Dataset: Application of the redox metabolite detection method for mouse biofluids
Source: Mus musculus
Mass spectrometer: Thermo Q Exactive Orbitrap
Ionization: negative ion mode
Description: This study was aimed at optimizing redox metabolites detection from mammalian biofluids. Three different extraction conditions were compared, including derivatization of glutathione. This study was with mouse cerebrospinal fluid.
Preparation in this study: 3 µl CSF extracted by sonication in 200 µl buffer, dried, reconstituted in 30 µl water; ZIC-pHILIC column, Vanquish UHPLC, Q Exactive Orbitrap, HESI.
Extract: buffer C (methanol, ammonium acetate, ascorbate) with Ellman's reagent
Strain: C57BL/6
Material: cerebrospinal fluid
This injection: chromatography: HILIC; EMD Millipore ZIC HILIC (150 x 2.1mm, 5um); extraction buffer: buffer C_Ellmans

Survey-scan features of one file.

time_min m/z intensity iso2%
1.94 259.988 1.8e5 -
1.94 854.984 1.8e5 -
1.94 305.023 1.8e5 -
1.94 168.969 1.7e5 -
1.94 251.017 1.6e5 -
1.94 92.557 1.6e5 -
1.94 122.993 1.3e5 -
1.94 92.558 1.3e5 -
1.94 154.998 1.2e5 -
1.94 167.007 1.1e5 -
1.94 94.755 1.1e5 -
1.96 91.024 9.4e5 -
1.96 197.990 4.5e5 -
1.96 334.999 4.1e5 -
1.96 138.022 2.2e5 -
1.96 377.015 1.6e5 -
1.96 297.051 1.5e5 -
1.96 209.990 1.3e5 -
1.96 110.993 1.3e5 -
1.96 165.004 1.2e5 -
1.96 236.488 1.2e5 -
1.96 395.172 1.1e5 -
1.96 277.185 1.1e5 -
1.96 163.064 1.0e5 -
1.98 456.981 8.0e5 43
1.98 492.970 1.7e5 -
1.99 349.983 6.5e5 -
1.99 239.063 2.7e5 -
1.99 293.180 2.5e5 -
1.99 365.028 2.1e5 -
1.99 409.024 2.0e5 -
1.99 193.011 1.6e5 -
1.99 408.964 1.5e5 -
1.99 251.487 1.4e5 -
1.99 323.003 1.3e5 -
1.99 551.965 1.2e5 -
1.99 334.977 1.1e5 -
2.01 639.912 1.5e5 -
2.01 223.032 1.5e5 -
2.01 456.948 1.5e5 -
2.01 503.982 1.4e5 39
2.06 115.078 3.6e5 -
2.06 76.971 2.8e5 -
2.06 185.157 1.1e5 -
2.08 394.973 1.7e5 -
2.09 135.973 1.1e6 -
2.11 157.126 1.3e6 -
2.14 171.142 2.7e6 -
2.14 166.043 1.4e5 -
2.16 165.044 1.5e6 6
2.16 149.012 1.6e5 -
2.19 143.110 1.4e6 -
2.19 135.973 1.2e6 -
2.19 228.935 1.1e5 -
2.19 122.969 1.1e5 -
2.21 438.996 1.6e5 -
2.21 188.942 1.1e5 -
2.26 242.178 5.3e5 -
2.26 197.998 2.2e5 -
2.28 393.985 1.4e5 -
2.29 94.982 2.6e6 -
2.29 171.140 9.2e5 -
2.29 165.042 4.7e5 -
2.29 226.184 1.4e5 -
2.29 182.011 1.2e5 -
2.31 129.093 7.0e5 -
2.31 295.900 1.1e5 -
2.34 178.999 6.5e5 -
2.34 178.985 3.3e5 -
2.34 171.105 1.9e5 -
2.34 307.962 1.3e5 -
2.36 157.124 7.0e5 -
2.36 166.056 1.9e5 -
2.39 138.021 9.9e5 -
2.39 646.992 2.5e5 19
2.39 128.037 1.6e5 -
2.39 632.976 1.2e5 25
2.41 369.955 1.9e5 -
2.41 94.981 2.8e6 -
2.41 91.023 9.4e5 -
2.41 150.991 7.6e5 -
2.41 413.956 6.6e5 12
2.41 136.995 3.4e5 -
2.41 179.002 2.3e5 -
2.41 207.014 1.3e5 -
2.44 255.237 2.5e6 -
2.44 381.004 2.5e6 8
2.44 161.037 2.2e6 -
2.44 206.006 2.2e6 4
2.44 279.994 2.1e6 4
2.44 560.996 2.0e6 6
2.44 277.031 2.0e6 3
2.44 115.077 1.8e6 -
2.44 281.253 1.6e6 -
2.44 351.006 9.9e5 22
2.44 141.984 8.6e5 -
2.44 424.994 8.1e5 6
2.44 227.205 7.2e5 -
2.44 325.189 6.7e5 -
2.44 428.005 5.5e5 5
